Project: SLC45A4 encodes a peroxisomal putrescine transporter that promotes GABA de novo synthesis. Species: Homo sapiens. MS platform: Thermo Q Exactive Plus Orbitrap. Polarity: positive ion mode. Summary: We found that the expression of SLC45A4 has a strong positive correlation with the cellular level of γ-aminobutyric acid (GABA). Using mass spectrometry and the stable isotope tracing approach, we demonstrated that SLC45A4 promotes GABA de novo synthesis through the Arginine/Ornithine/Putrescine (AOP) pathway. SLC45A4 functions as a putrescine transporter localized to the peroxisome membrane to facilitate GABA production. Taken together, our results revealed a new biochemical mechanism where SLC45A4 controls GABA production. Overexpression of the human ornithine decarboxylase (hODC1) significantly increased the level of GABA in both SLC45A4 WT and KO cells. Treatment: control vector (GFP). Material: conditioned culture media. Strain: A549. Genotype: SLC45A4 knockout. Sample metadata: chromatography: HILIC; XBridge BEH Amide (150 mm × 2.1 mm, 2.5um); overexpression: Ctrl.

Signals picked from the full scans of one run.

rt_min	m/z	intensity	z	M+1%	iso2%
9.95	220.044	4.0e4	-	-	-
9.96	299.110	1.3e5	-	-	-
9.96	184.889	5.6e4	-	-	-
9.96	261.110	2.3e5	-	-	-
9.96	337.105	2.1e5	-	-	-
9.96	365.136	2.0e5	-	-	-
9.96	386.239	4.2e4	-	-	-
9.96	402.117	4.0e4	-	-	-
9.96	268.176	3.8e4	-	-	-
9.97	203.934	6.3e4	-	-	-
9.98	254.005	1.6e5	-	-	-
9.99	301.056	4.3e4	-	-	-
9.99	113.054	4.3e4	-	-	-
10.00	247.034	8.8e4	-	-	-
10.00	172.058	6.0e4	-	-	-
10.06	393.298	6.0e4	-	-	-
10.08	584.356	4.8e4	-	-	-
10.11	159.113	4.4e4	-	-	-
10.14	402.117	4.2e4	-	-	-
10.15	182.139	4.5e4	-	-	-
10.16	208.935	4.4e4	-	-	-
10.18	111.017	3.8e4	-	-	-
10.19	195.155	1.2e5	-	-	-
10.19	263.013	9.5e4	-	-	-
10.19	119.086	5.7e4	-	-	-
10.19	214.984	4.3e4	-	-	-
10.19	150.113	3.9e4	-	-	-
10.20	222.005	5.3e4	-	-	-
10.21	218.988	6.3e4	-	-	-
10.23	584.356	4.2e4	-	-	-
10.25	163.983	4.5e4	-	-	-
10.26	628.382	4.2e4	-	-	-
10.33	269.016	1.3e5	-	-	-
10.33	227.068	1.2e5	-	-	-
10.33	385.090	7.5e4	-	-	-
10.34	296.100	6.7e4	-	-	-
10.36	117.066	3.8e4	-	-	-
10.39	175.001	4.0e4	-	-	-
10.40	224.164	4.2e4	-	-	-
10.41	230.989	1.1e5	-	-	-
10.41	481.317	4.4e4	-	-	-
10.42	264.060	7.8e4	-	-	-
10.42	186.995	4.2e4	-	-	-
10.45	310.222	4.9e4	-	-	-
10.48	200.201	4.3e4	-	-	-
10.51	105.043	4.1e4	-	-	-
10.56	249.050	1.4e5	-	-	-
10.57	239.089	8.0e4	-	-	-
10.58	385.210	4.1e4	-	-	-
10.63	174.149	3.9e4	-	-	-
10.66	177.038	4.6e4	-	-	-
10.66	317.208	4.1e4	-	-	-
10.66	309.217	4.0e4	-	-	-
10.66	197.127	4.1e4	-	-	-
10.67	166.098	4.5e4	-	-	-
10.67	157.083	4.3e4	-	-	-
10.68	203.092	3.9e4	-	-	-
10.69	335.181	5.8e4	-	-	-
10.69	266.160	3.9e4	-	-	-
10.69	130.159	1.2e5	-	-	-
10.69	420.279	7.0e4	-	-	-
10.69	224.186	5.0e4	-	-	-
10.69	354.264	3.9e4	-	-	-
10.70	301.088	5.5e4	-	-	-
10.70	481.317	5.3e4	-	-	-
10.70	268.176	4.5e4	-	-	-
10.70	372.259	3.9e4	-	-	-
10.70	222.170	3.8e4	-	-	-
10.73	85.040	4.9e4	-	-	-
10.73	540.330	4.0e4	-	-	-
10.75	84.056	4.3e4	-	-	-
10.75	164.113	1.2e5	-	-	-
10.75	401.207	1.0e5	-	-	-
10.75	399.178	7.7e4	-	-	-
10.75	361.271	6.9e4	-	-	-
10.75	318.264	4.4e4	-	-	-
10.75	112.076	4.2e4	-	-	-
10.75	114.067	3.9e4	-	-	-
10.76	343.039	6.9e4	-	-	-
10.76	293.116	4.3e4	-	-	-
10.76	225.196	4.2e4	-	-	-
10.77	183.143	1.6e5	-	-	-
10.77	141.102	5.2e4	-	-	-
10.77	481.317	4.9e4	-	-	-
10.77	362.126	4.1e4	-	-	-
10.78	584.357	5.8e4	-	-	-
10.78	143.082	4.1e4	-	-	-
10.78	226.165	4.0e4	-	-	-
10.78	264.144	3.9e4	-	-	-
10.78	197.101	1.0e5	-	-	-
10.79	225.103	2.1e5	-	-	-
10.79	303.046	1.2e5	-	-	-
10.79	383.253	5.3e4	-	-	-
10.79	298.150	4.2e4	-	-	-
10.80	202.084	2.4e5	-	-	-
10.80	150.125	1.9e5	-	-	-
10.80	136.111	8.3e4	-	-	-
10.80	182.145	6.3e4	-	-	-
10.80	219.095	5.7e4	-	-	-
10.80	460.276	4.4e4	-	-	-
